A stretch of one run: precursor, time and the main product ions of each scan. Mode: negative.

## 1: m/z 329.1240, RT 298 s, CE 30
50.9518[20]
59.0139[100]
87.0087[54]
143.0721[50]

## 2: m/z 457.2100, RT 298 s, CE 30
59.0139[54]
61.9883[12]
160.8939[17]
281.2484[83]
381.1096[10]
405.2903[12]
425.1394[100]
426.1388[15]
457.2050[16]

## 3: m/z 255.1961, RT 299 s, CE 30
255.1618[1]
255.2016[4]
255.2328[100]
255.3038[1]

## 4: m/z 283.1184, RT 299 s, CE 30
282.2520[100]
283.2566[36]

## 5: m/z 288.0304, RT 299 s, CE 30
59.0138[100]
87.0091[3]
127.1301[3]
203.9742[11]
227.9732[12]
228.9810[6]
236.9114[3]
238.2379[3]

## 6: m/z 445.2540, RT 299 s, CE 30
58.7170[76]
59.0139[87]
59.7651[70]
87.0090[100]
110.6403[87]
113.0608[89]
139.7376[73]

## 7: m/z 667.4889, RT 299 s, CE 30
96.0120[6]
100.9343[6]
173.0461[6]
281.2484[100]
363.2509[44]
585.4880[28]

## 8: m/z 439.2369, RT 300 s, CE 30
61.9882[14]
64.9289[12]
281.2490[32]
284.1115[11]
439.2371[100]

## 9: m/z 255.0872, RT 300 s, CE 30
255.1627[1]
255.2011[4]
255.2328[100]
255.2868[1]
255.3034[1]

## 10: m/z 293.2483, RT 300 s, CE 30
55.9416[38]
56.4658[41]
58.7580[38]
62.5638[38]
92.6666[40]
150.7514[35]
193.1613[71]
293.2506[100]

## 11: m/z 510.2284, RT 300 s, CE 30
59.0138[65]
61.9885[100]
120.0009[35]
205.1328[28]
281.2502[98]

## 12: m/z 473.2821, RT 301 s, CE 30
59.0139[23]
61.9288[7]
61.9885[7]
87.0090[11]
366.0340[7]
473.2827[100]

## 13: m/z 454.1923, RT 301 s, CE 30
61.9884[100]
205.7628[35]
302.2211[31]

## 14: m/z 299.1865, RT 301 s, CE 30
59.0138[79]
87.0091[52]
202.8670[28]
215.0595[27]
217.0030[77]
254.8159[31]
299.1886[100]

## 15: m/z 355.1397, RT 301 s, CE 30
59.0138[100]
83.0503[59]
102.0741[45]
297.2053[48]

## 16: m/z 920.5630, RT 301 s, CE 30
303.2350[31]
305.2486[100]
319.2291[38]
515.8304[21]

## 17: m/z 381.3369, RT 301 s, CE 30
105.9129[14]
135.1234[13]
217.0024[20]
270.7737[15]
381.3411[100]

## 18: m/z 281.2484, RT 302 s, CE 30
281.1678[1]
281.2485[100]
281.3110[1]
281.3299[1]

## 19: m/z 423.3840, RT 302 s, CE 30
61.9885[3]
80.8810[3]
97.9600[3]
229.1582[3]
353.0126[3]
399.0009[3]
423.3849[100]

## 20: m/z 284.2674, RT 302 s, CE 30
59.0139[8]
84.9718[5]
97.0667[5]
124.8419[6]
223.0588[5]
259.0764[5]
284.2663[100]

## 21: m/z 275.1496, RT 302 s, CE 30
57.0348[42]
59.0139[97]
60.0648[34]
73.0293[44]
95.8882[39]
99.0454[33]
104.9162[30]
117.1547[33]
132.9058[31]
138.1156[30]
275.1521[100]

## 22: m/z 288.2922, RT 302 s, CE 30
59.0138[100]
122.1516[3]
185.9626[8]
188.8506[3]
203.9734[11]
227.9734[11]
229.0860[3]
288.2930[5]

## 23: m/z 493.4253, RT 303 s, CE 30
54.0085[19]
59.0139[25]
61.9884[60]
63.9012[21]
293.0662[22]
348.0559[21]
493.4285[100]

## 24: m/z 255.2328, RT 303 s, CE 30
255.1616[1]
255.2013[4]
255.2327[100]
255.2873[1]
255.3032[1]

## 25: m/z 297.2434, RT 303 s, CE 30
215.0925[6]
297.2440[100]

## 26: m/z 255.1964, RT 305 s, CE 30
255.1615[1]
255.2011[4]
255.2328[100]

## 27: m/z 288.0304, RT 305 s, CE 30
59.0138[100]
185.9626[6]
203.9740[10]
227.9740[14]

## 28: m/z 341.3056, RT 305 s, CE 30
59.0138[19]
59.9028[8]
68.9246[9]
81.9831[8]
96.1228[9]
295.3014[10]
341.3085[100]

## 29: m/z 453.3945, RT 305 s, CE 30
56.8500[13]
59.0140[12]
61.9883[16]
99.7809[11]
104.4390[15]
112.2386[12]
123.4376[12]
206.5345[13]
453.3979[100]

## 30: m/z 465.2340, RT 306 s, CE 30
59.0139[100]
61.9883[25]
253.8564[22]
405.2840[29]

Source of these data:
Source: Caenorhabditis elegans
MS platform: Thermo Orbitrap ID-X Tribrid
Medium: NGM plates with OP50, 51 mM NaCl
Time: day 1 adult
Method: negative mode lipidomics, C18
Genotype: wild type
Material: whole worms (day 1 adults)
Run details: sample source: C.Elegans tissue
Data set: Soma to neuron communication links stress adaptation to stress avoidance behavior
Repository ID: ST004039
